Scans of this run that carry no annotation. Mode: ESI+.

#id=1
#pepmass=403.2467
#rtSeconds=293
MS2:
403.242(100)
168.071(18)
122.067(15)
359.995(15)
175.076(15)
119.097(14)
204.068(14)
401.266(14)
134.087(14)
149.130(13)
175.026(13)
275.108(13)
359.192(13)
121.108(12)
133.093(12)
199.057(12)
203.172(12)
185.135(12)
250.996(12)
359.243(11)
109.107(11)
160.018(11)
112.919(11)
357.307(11)
171.091(10)
281.221(10)
121.024(9)
117.995(9)

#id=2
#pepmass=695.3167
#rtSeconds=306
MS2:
285.090(100)
145.109(91)
353.040(87)
635.257(85)
199.183(78)
215.176(75)
501.182(69)
602.046(67)
266.979(64)
241.084(63)
275.044(63)
275.103(61)
356.146(60)
292.161(59)
533.303(59)
679.477(58)
445.105(58)
340.941(57)
692.231(56)
319.178(54)
306.158(53)
357.078(53)
506.192(50)
329.148(49)
619.735(49)
273.167(48)
459.166(48)
580.311(48)

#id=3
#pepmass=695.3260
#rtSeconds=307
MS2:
695.324(100)
341.019(19)
651.008(18)
533.258(18)
421.128(14)
693.352(14)
167.106(14)
507.276(13)
346.088(13)
267.239(12)
341.217(12)
214.055(12)
541.713(12)
145.057(11)
200.190(11)
389.176(11)
448.231(11)
184.071(11)
521.252(10)
680.373(10)
401.095(10)
652.172(10)
199.028(10)
307.987(9)
476.750(9)
305.083(9)
232.131(9)
201.134(8)

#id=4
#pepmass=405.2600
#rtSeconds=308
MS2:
321.026(100)
251.078(98)
231.107(87)
371.011(82)
217.117(80)
384.159(77)
248.165(72)
342.233(70)
177.084(65)
187.140(65)
218.008(65)
309.180(63)
366.213(60)
214.089(59)
341.118(59)
341.241(59)
329.235(58)
361.839(58)
133.106(57)
278.080(57)
310.170(57)
186.945(56)
135.156(53)
175.111(53)
311.032(50)
215.040(49)
403.204(49)
302.191(48)

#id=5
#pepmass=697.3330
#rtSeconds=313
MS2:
697.323(100)
695.308(19)
535.273(14)
533.261(6)
357.148(5)
239.119(4)
501.019(3)
262.041(3)
176.998(3)
322.043(3)
535.171(3)
536.246(3)
106.061(3)
239.168(3)
369.086(3)
203.040(3)
281.095(3)
179.136(2)
209.120(2)
229.040(2)
258.129(2)
219.053(2)
225.083(2)
527.015(2)
431.117(2)
647.248(2)
655.970(2)
190.137(2)

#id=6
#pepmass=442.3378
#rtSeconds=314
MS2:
442.338(100)
129.075(26)
137.126(20)
309.200(20)
239.127(19)
138.052(18)
110.073(17)
189.156(17)
145.105(16)
349.240(16)
265.185(14)
165.025(14)
305.093(14)
123.115(14)
148.117(14)
157.036(13)
173.127(13)
263.233(13)
179.102(12)
167.079(12)
255.087(12)
264.210(12)
139.086(12)
227.007(12)
305.158(12)
207.058(11)
311.996(11)
209.120(11)

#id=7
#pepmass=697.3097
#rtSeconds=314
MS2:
695.326(100)
107.046(58)
196.008(55)
312.048(53)
125.963(52)
177.003(49)
398.089(47)
395.163(45)
353.177(44)
264.097(43)
612.225(41)
630.459(41)
453.126(40)
298.116(40)
466.167(38)
534.150(38)
537.658(38)
323.120(37)
104.113(37)
239.122(37)
530.300(37)
309.152(36)
533.236(36)
494.130(35)
535.289(35)
133.068(34)
637.190(34)
201.054(34)

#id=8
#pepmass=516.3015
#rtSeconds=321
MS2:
184.072(100)
104.104(27)
185.079(19)
516.302(18)
98.983(15)
147.119(13)
149.099(11)
260.129(11)
191.175(11)
104.128(10)
232.084(10)
338.139(10)
362.150(10)
490.999(10)
133.097(9)
148.121(9)
155.016(9)
423.188(9)
255.172(9)
484.180(9)
258.103(9)
124.992(8)
381.159(8)
167.072(8)
335.235(8)
321.660(8)
433.303(8)
326.920(8)

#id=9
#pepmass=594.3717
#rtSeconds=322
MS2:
104.108(100)
346.176(96)
306.149(88)
132.099(87)
250.118(42)
133.101(36)
307.170(33)
428.202(30)
276.134(29)
293.144(26)
387.217(25)
386.202(22)
428.233(20)
234.140(18)
386.224(18)
550.331(18)
313.192(17)
347.179(17)
176.087(17)
294.139(15)
405.304(13)
216.172(13)
275.007(13)
402.273(12)
198.136(12)
425.312(12)
320.176(12)
124.084(12)

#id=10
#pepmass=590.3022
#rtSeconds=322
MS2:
184.072(100)
183.121(45)
98.983(42)
387.285(40)
313.256(39)
117.066(32)
129.066(31)
346.195(31)
99.001(30)
171.117(28)
405.313(28)
163.150(27)
233.190(27)
588.327(27)
406.316(26)
331.254(25)
197.125(24)
145.098(23)
106.054(23)
468.216(21)
364.260(21)
104.105(20)
264.077(20)
229.191(19)
242.048(19)
403.278(19)
291.166(18)
395.676(18)

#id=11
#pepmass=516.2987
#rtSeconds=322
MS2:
184.067(100)
258.109(19)
104.108(18)
259.029(17)
309.151(17)
104.132(17)
134.063(16)
384.113(15)
300.047(14)
315.992(14)
124.998(13)
223.120(13)
399.245(13)
219.056(12)
372.975(12)
199.126(12)
149.098(11)
476.215(11)
255.089(11)
371.236(11)
407.108(11)
265.200(11)
145.108(11)
199.108(11)
332.046(11)
443.238(11)
104.090(10)
458.233(10)

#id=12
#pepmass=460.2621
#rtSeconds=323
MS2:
119.082(100)
135.069(54)
107.089(45)
457.251(40)
147.059(23)
416.205(23)
282.271(18)
157.053(17)
167.072(17)
170.108(16)
365.171(16)
98.975(15)
221.080(14)
201.118(14)
120.087(13)
184.077(13)
164.068(12)
380.274(12)
279.890(12)
215.094(11)
379.204(11)
353.274(11)
183.115(11)
374.145(11)
220.203(10)
155.082(10)
281.169(10)
338.193(10)

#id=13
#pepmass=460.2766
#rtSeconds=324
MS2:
119.083(100)
135.077(54)
107.083(31)
120.082(17)
415.207(13)
136.084(12)
281.136(12)
173.088(8)
105.075(8)
108.086(8)
331.248(8)
418.193(7)
231.070(7)
144.953(7)
408.313(7)
135.104(7)
229.017(7)
123.044(6)
129.050(6)
113.082(6)
195.101(6)
457.241(6)
133.062(6)
119.143(6)
373.235(6)
144.113(6)
205.055(6)
117.069(6)

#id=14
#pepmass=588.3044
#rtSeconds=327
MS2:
184.070(100)
137.098(16)
173.014(11)
293.058(11)
158.993(10)
148.064(10)
557.994(9)
405.293(9)
186.078(8)
185.081(8)
131.038(8)
403.289(8)
242.047(8)
329.238(8)
217.156(7)
95.084(7)
239.123(7)
280.076(7)
241.140(7)
148.028(7)
119.037(7)
97.103(7)
141.072(7)
238.148(7)
175.028(7)
191.039(7)
201.162(7)
568.350(6)

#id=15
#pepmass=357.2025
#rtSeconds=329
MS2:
357.202(100)
193.105(25)
105.034(24)
288.923(21)
131.082(20)
172.128(20)
298.208(19)
280.982(19)
200.082(19)
171.077(18)
195.108(16)
147.116(16)
227.155(16)
232.191(16)
237.172(16)
119.095(14)
315.172(14)
192.100(14)
185.090(12)
355.173(12)
200.115(12)
256.996(11)
301.215(11)
315.111(11)
117.063(11)
185.130(10)
262.105(10)
333.178(10)

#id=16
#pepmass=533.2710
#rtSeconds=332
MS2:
533.268(100)
275.115(6)
259.083(4)
185.034(4)
293.049(3)
173.093(3)
119.076(3)
473.259(3)
275.014(2)
474.170(2)
178.058(2)
194.098(2)
398.125(2)
429.193(2)
226.997(2)
276.132(2)
424.166(2)
235.117(2)
142.054(1)
231.035(1)
230.090(1)
162.982(1)
147.016(1)
132.093(1)
156.067(1)
134.095(1)
402.186(1)
469.333(1)

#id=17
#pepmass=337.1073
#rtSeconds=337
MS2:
337.110(100)
169.109(19)
161.097(19)
137.060(17)
133.104(16)
103.077(16)
131.083(16)
321.243(15)
145.097(14)
129.076(13)
190.966(13)
165.082(13)
319.146(13)
157.083(12)
202.179(12)
207.058(12)
173.097(11)
179.144(11)
195.107(11)
251.171(10)
112.982(10)
224.123(10)
235.078(10)
189.175(10)
319.222(9)
149.087(9)
183.033(9)
303.236(8)

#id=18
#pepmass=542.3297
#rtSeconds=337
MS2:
184.076(100)
104.110(20)
524.331(8)
185.079(8)
258.118(7)
124.990(7)
185.099(6)
131.089(5)
169.062(4)
151.115(4)
180.955(4)
183.043(4)
123.048(4)
174.841(4)
140.996(4)
158.985(3)
359.666(3)
418.694(3)
161.136(3)
517.503(3)
135.076(3)
181.087(3)
185.056(3)
354.308(3)
216.927(3)
128.077(3)
150.126(3)
156.890(3)

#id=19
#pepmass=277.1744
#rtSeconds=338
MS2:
137.058(100)
119.084(17)
139.062(14)
151.065(13)
159.129(12)
97.034(11)
107.100(11)
125.055(11)
117.071(11)
137.157(10)
173.104(10)
128.987(10)
205.091(10)
131.076(9)
175.105(9)
159.077(9)
275.226(9)
172.946(9)
170.089(8)
130.993(8)
188.021(7)
258.184(7)
173.012(6)
204.171(5)
138.065(5)
201.010(5)
218.094(5)
188.077(4)

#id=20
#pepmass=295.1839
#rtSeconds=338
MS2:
137.057(100)
138.058(15)
175.109(14)
179.078(14)
96.076(12)
105.072(11)
250.886(11)
135.066(11)
192.087(10)
195.094(10)
203.174(10)
137.111(10)
149.094(10)
165.068(9)
162.106(9)
125.061(8)
238.112(8)
151.118(8)
149.075(8)
183.122(7)
181.042(7)
181.128(7)
154.985(6)
161.124(5)
281.045(5)
138.129(5)

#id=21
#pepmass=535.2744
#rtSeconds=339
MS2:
276.127(100)
533.276(50)
373.216(46)
532.786(42)
138.092(40)
119.079(39)
105.081(39)
190.133(38)
191.033(38)
281.079(37)
203.015(36)
95.052(34)
277.131(33)
121.075(32)
133.066(32)
337.117(32)
147.036(31)
225.079(31)
259.058(31)
158.993(31)
195.109(30)
293.140(29)
140.052(29)
199.032(29)
126.083(29)
528.262(29)
195.083(28)
311.063(28)

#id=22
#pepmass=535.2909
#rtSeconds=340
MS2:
104.101(100)
207.102(28)
195.104(25)
276.125(24)
132.100(24)
203.045(23)
132.082(21)
140.977(21)
174.056(19)
178.087(19)
147.021(18)
241.160(17)
294.038(17)
315.136(16)
178.104(16)
293.026(15)
134.990(15)
202.112(15)
272.119(14)
323.865(14)
241.063(14)
158.980(14)
168.013(14)
217.009(14)
331.267(14)
296.088(14)
221.027(13)
533.220(13)

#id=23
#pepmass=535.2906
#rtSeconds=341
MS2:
535.286(100)
104.109(18)
132.103(4)
132.083(3)
105.108(3)
184.068(3)
533.304(2)
215.126(2)
451.231(2)
419.281(2)
317.239(2)
276.107(2)
178.074(2)
229.037(2)
193.062(2)
181.960(2)
195.007(2)
239.105(2)
185.053(2)
189.155(2)
179.095(2)
234.137(2)
249.078(2)
394.351(2)
234.117(2)
339.294(2)
383.793(2)
219.193(1)

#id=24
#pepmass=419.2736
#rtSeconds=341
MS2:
419.274(100)
417.263(38)
161.127(23)
109.004(23)
291.212(21)
145.927(21)
182.102(21)
227.119(20)
134.091(20)
239.133(20)
348.213(19)
147.060(19)
191.145(19)
145.106(18)
174.082(18)
249.111(18)
187.122(17)
417.206(17)
223.159(16)
123.100(16)
169.104(15)
151.995(15)
126.117(15)
131.082(14)
246.067(14)
153.036(14)
156.075(13)
244.140(13)

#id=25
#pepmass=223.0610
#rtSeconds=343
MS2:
207.029(100)
209.006(71)
190.998(45)
191.998(17)
210.007(14)
208.028(14)
189.015(11)
211.005(9)
214.982(6)
164.986(5)
169.032(4)
105.002(4)
163.926(4)
181.972(4)
173.180(4)
135.064(3)
203.057(3)
193.003(3)
207.154(3)
206.047(3)
132.012(3)
107.083(3)
171.011(3)
100.903(3)
152.998(3)
192.856(3)
213.001(2)
157.015(2)

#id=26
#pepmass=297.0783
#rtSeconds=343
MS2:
283.030(100)
281.050(82)
265.016(76)
282.052(52)
225.042(41)
266.997(41)
284.028(26)
248.984(21)
266.965(16)
150.036(14)
225.013(13)
267.990(13)
249.986(13)
190.997(12)
282.021(12)
190.091(10)
269.000(10)
205.051(10)
162.871(10)
286.980(9)
208.030(9)
147.069(9)
227.035(9)
228.125(9)
151.047(8)
261.053(8)
276.980(8)
293.031(8)

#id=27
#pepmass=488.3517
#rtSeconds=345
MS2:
132.101(100)
104.105(86)
178.112(21)
282.275(19)
98.109(17)
155.007(17)
410.270(16)
105.047(15)
173.018(15)
154.992(13)
216.048(13)
267.120(12)
270.930(12)
342.231(12)
361.203(12)
95.085(12)
450.732(11)
135.117(11)
335.145(11)
235.057(10)
178.084(10)
349.207(10)
133.050(10)
218.048(10)
218.069(10)
171.960(9)
184.021(9)
280.717(9)

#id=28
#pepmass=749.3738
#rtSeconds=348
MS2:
385.213(100)
413.231(62)
385.250(48)
383.194(44)
359.221(39)
587.321(31)
415.214(26)
414.226(26)
387.253(24)
355.150(24)
394.209(22)
160.127(22)
389.197(22)
275.108(21)
415.145(21)
415.243(21)
145.100(20)
113.060(20)
156.026(20)
588.287(19)
383.240(19)
390.198(19)
207.066(18)
389.267(18)
280.017(18)
659.296(18)
386.203(17)
388.258(17)

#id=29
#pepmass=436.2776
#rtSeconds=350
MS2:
264.268(100)
282.278(79)
264.229(49)
283.281(29)
362.244(22)
265.275(16)
136.928(14)
96.060(13)
418.265(13)
110.094(12)
266.279(12)
265.234(11)
199.067(11)
313.232(11)
417.298(10)
159.119(9)
210.966(9)
213.960(9)
336.973(9)
414.177(9)
165.063(9)
109.066(9)
110.079(9)
282.215(9)
207.138(8)
363.247(8)
125.060(8)
233.084(8)

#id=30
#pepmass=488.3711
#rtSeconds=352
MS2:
104.104(100)
132.101(35)
431.249(18)
445.226(12)
105.124(11)
119.110(8)
149.128(8)
252.134(8)
463.199(7)
317.974(7)
230.132(7)
211.099(7)
184.096(7)
329.189(7)
298.109(7)
383.147(6)
300.079(6)
184.074(6)
105.101(6)
104.069(6)
450.327(6)
391.085(6)
291.794(6)
429.173(6)
396.290(5)
419.170(5)
132.081(5)
331.211(5)

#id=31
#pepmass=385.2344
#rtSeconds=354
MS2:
177.076(100)
111.087(97)
121.100(96)
207.108(90)
191.976(85)
383.277(79)
231.099(76)
141.047(75)
230.086(70)
147.113(70)
201.064(70)
364.076(64)
181.100(63)
103.980(62)
221.132(58)
243.089(58)
191.179(57)
243.108(57)
336.230(57)
189.171(51)
199.144(50)
259.090(50)
223.061(49)
275.102(49)
145.023(47)
207.089(46)
159.075(43)
233.969(43)

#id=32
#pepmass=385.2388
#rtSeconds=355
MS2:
369.213(100)
285.175(95)
167.029(79)
319.241(77)
99.028(77)
161.121(74)
201.168(70)
137.052(66)
255.001(62)
164.125(60)
125.063(59)
171.080(59)
345.261(56)
207.098(56)
266.984(56)
155.090(53)
213.110(50)
131.073(48)
149.012(47)
156.975(44)
247.092(42)
187.030(41)
311.039(41)
259.171(36)
324.298(34)
266.296(33)
205.089(32)
307.149(24)

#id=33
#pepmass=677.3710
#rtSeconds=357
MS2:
677.365(100)
515.321(18)
386.234(11)
385.273(10)
385.218(8)
387.239(8)
359.210(7)
191.113(7)
358.215(7)
437.973(6)
341.207(6)
376.107(6)
213.031(6)
313.176(6)
515.382(6)
630.246(5)
385.170(5)
560.278(5)
501.268(5)
383.245(5)
425.283(5)
423.045(5)
501.362(5)
443.049(5)
201.106(4)
357.203(4)
383.223(4)
347.667(4)

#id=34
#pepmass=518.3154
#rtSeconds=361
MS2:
459.232(100)
146.978(33)
313.260(31)
459.176(29)
104.103(27)
460.231(25)
518.310(11)
184.063(9)
415.201(5)
314.270(5)
240.091(5)
456.733(4)
515.305(4)
165.000(3)
416.218(3)
239.199(3)
189.126(3)
376.021(3)
393.153(3)
478.306(3)
264.049(3)
461.250(3)
239.213(3)
431.178(3)
449.187(3)
221.047(3)
295.197(3)
314.234(3)

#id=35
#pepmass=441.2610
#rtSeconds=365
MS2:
441.259(100)
184.070(22)
179.178(14)
439.219(12)
267.283(12)
145.094(11)
257.185(11)
225.127(10)
161.091(10)
309.203(9)
321.210(9)
439.257(9)
147.079(9)
183.112(9)
95.079(9)
281.179(8)
385.077(8)
275.198(8)
284.318(8)
134.010(7)
209.116(7)
233.009(7)
277.181(7)
384.268(7)
295.184(7)
314.247(7)
423.302(7)
191.140(6)

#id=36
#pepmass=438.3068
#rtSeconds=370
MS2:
266.274(100)
284.284(22)
267.278(21)
285.289(5)
364.247(5)
155.003(5)
420.268(3)

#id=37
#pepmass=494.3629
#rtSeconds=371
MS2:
116.106(100)
196.070(53)
98.095(34)
184.071(20)
104.106(16)
445.257(14)
482.357(7)
197.073(7)
117.108(6)
116.076(3)
124.999(3)
446.259(2)
181.019(2)
109.099(2)
105.113(2)
444.166(2)
164.977(2)
341.207(2)
339.285(2)
299.280(2)

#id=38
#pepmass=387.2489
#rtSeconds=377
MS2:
387.251(100)
159.117(20)
223.101(18)
385.220(15)
341.175(15)
184.073(14)
343.215(13)
235.104(12)
217.054(11)
104.103(11)
121.100(11)
198.080(11)
227.107(11)
100.072(10)
195.129(10)
199.106(10)
229.102(10)
133.098(10)
181.086(10)
149.074(10)
373.145(9)
269.105(9)
371.221(9)
265.151(9)
324.315(9)
367.150(9)
172.085(8)
261.043(7)

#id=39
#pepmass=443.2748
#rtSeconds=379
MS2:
443.276(100)
441.264(19)
441.223(8)
147.037(6)
155.041(5)
173.127(4)
271.166(4)
202.128(4)
124.037(4)
256.034(4)
133.120(4)
166.079(4)
269.131(4)
299.160(4)
135.077(4)
259.092(4)
320.216(4)
237.071(4)
225.075(4)
337.173(3)
171.078(3)
148.138(3)
173.096(3)
179.035(3)
192.967(3)
229.191(3)
154.937(3)
428.317(3)

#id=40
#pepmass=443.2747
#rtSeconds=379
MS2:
443.276(100)
441.259(22)
185.123(7)
98.099(7)
265.211(6)
107.089(6)
293.210(6)
112.996(6)
153.081(5)
341.306(5)
294.104(5)
213.156(5)
187.132(5)
144.098(5)
296.056(4)
184.078(4)
203.063(4)
323.079(4)
361.097(4)
373.212(4)
342.175(4)
158.986(4)
254.134(4)
269.126(4)
262.144(4)
131.082(3)
166.160(3)
207.078(3)

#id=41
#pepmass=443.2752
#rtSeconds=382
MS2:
443.276(100)
367.220(8)
133.076(6)
183.110(5)
133.102(5)
201.167(5)
441.261(5)
215.990(5)
104.109(5)
173.095(5)
145.033(5)
367.195(5)
265.199(5)
241.128(4)
326.808(4)
377.204(4)
185.077(4)
215.050(4)
238.134(4)
228.022(4)
191.095(4)
219.053(3)
293.124(3)
365.171(3)
313.252(3)
156.044(3)
181.982(3)
386.206(3)

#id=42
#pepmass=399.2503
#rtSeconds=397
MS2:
399.246(100)
179.143(10)
214.161(10)
129.065(9)
267.168(9)
307.251(8)
198.102(8)
184.070(8)
315.191(8)
334.243(8)
387.206(7)
117.079(7)
285.118(7)
225.084(7)
181.117(6)
157.099(6)
273.936(6)
354.250(6)
135.118(6)
333.167(5)
162.133(5)
360.215(5)
363.176(5)
225.135(5)
379.312(4)
331.145(4)
382.325(4)
385.199(3)

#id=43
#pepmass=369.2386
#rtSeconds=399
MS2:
369.235(100)
367.220(12)
95.088(9)
179.140(8)
331.254(7)
196.135(7)
211.146(6)
238.968(6)
133.094(6)
99.045(6)
171.064(5)
176.102(5)
321.274(5)
203.178(5)
161.133(5)
179.099(5)
295.984(5)
109.104(5)
155.101(4)
191.139(4)
173.089(4)
122.074(4)
291.946(4)
353.201(4)
179.036(4)
342.156(4)
349.265(4)
293.227(4)

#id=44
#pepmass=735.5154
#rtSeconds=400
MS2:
369.239(100)
371.254(50)
370.243(25)
367.225(16)
389.264(15)
372.259(10)
368.227(5)
184.071(3)
390.271(3)
387.249(3)
219.103(2)
385.211(2)

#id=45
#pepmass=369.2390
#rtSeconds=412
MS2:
369.237(100)
311.188(11)
96.092(10)
179.099(10)
309.148(10)
211.154(9)
240.153(8)
149.136(8)
289.022(8)
184.068(8)
277.925(7)
113.963(7)
235.143(7)
204.975(7)
296.194(7)
159.117(7)
291.164(6)
353.946(6)
153.130(6)
175.071(6)
148.127(6)
313.944(6)
367.226(5)
309.276(5)
224.156(5)

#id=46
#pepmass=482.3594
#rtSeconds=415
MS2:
184.070(100)
104.106(86)
482.362(52)
185.070(30)
155.009(28)
467.252(14)
113.000(13)
381.233(12)
267.131(12)
227.093(12)
105.106(12)
104.065(12)
104.130(12)
163.111(12)
434.237(11)
326.340(11)
463.251(10)
181.027(9)
277.160(9)
363.221(9)
129.066(9)
389.189(9)
248.049(8)
389.311(8)
451.270(8)
124.997(8)
355.213(8)
166.058(7)

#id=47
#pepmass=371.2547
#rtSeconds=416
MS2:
285.127(100)
369.251(89)
153.121(88)
197.131(88)
150.103(82)
185.096(79)
328.202(65)
369.289(59)
228.003(58)
214.957(57)
259.149(55)
255.121(55)
309.055(54)
236.048(53)
229.108(52)
177.087(52)
194.000(52)
318.880(52)
311.295(49)
231.175(48)
106.084(48)
184.072(42)
329.208(42)
287.237(39)
287.946(38)
271.915(37)
309.027(36)
250.134(35)

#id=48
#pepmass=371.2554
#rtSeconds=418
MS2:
371.251(100)
369.245(19)
170.088(17)
275.110(16)
131.085(15)
121.098(15)
273.080(14)
279.952(14)
177.090(13)
100.973(13)
299.064(10)
154.994(9)
149.129(9)
95.085(8)
263.096(8)
163.116(8)
332.215(7)
263.233(7)
207.098(6)
355.164(6)
287.086(5)
213.158(4)

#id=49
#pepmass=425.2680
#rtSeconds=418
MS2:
425.267(100)
136.082(14)
236.135(12)
388.237(12)
270.092(11)
107.083(11)
165.073(11)
123.117(11)
178.076(10)
210.968(10)
284.287(10)
226.038(10)
119.088(10)
184.075(10)
165.125(9)
134.111(9)
369.246(9)
213.170(9)
286.039(9)
201.132(9)
293.202(9)
285.250(9)
124.120(8)
400.241(8)
173.094(8)
209.126(8)
355.196(8)
209.085(8)

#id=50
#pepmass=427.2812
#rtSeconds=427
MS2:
427.283(100)
211.149(11)
361.274(11)
145.101(10)
363.267(7)
215.142(7)
106.080(7)
208.069(7)
317.141(7)
391.306(7)
223.140(7)
247.146(6)
232.136(6)
213.173(6)
209.101(6)
131.066(6)
196.014(6)
175.148(5)
209.129(5)
107.055(5)
177.088(5)
219.042(5)
148.122(5)
131.089(5)
186.128(5)
207.108(5)
379.298(5)
140.014(5)

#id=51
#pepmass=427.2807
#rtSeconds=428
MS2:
427.280(100)
130.999(12)
105.074(5)
184.071(4)
209.127(4)
226.163(4)
262.164(4)
169.088(4)
222.130(4)
153.126(3)
223.120(3)
251.178(3)
208.216(3)
140.095(3)
151.073(3)
332.148(3)
182.190(3)
203.132(3)
211.143(3)
169.060(3)
369.288(3)
119.087(3)
362.271(3)
107.083(3)
235.159(3)
147.114(3)
167.049(3)
142.077(3)

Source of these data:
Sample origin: Oculina patagonica
Instrument: maXis
Treatment: coral with the two vibrios in the same membrane
Material: coral tissue
Setting: 20 °C
Method: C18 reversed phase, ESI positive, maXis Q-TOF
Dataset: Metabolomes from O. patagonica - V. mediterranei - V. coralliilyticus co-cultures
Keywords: Coral, vibrio, Coral bleaching
Accession: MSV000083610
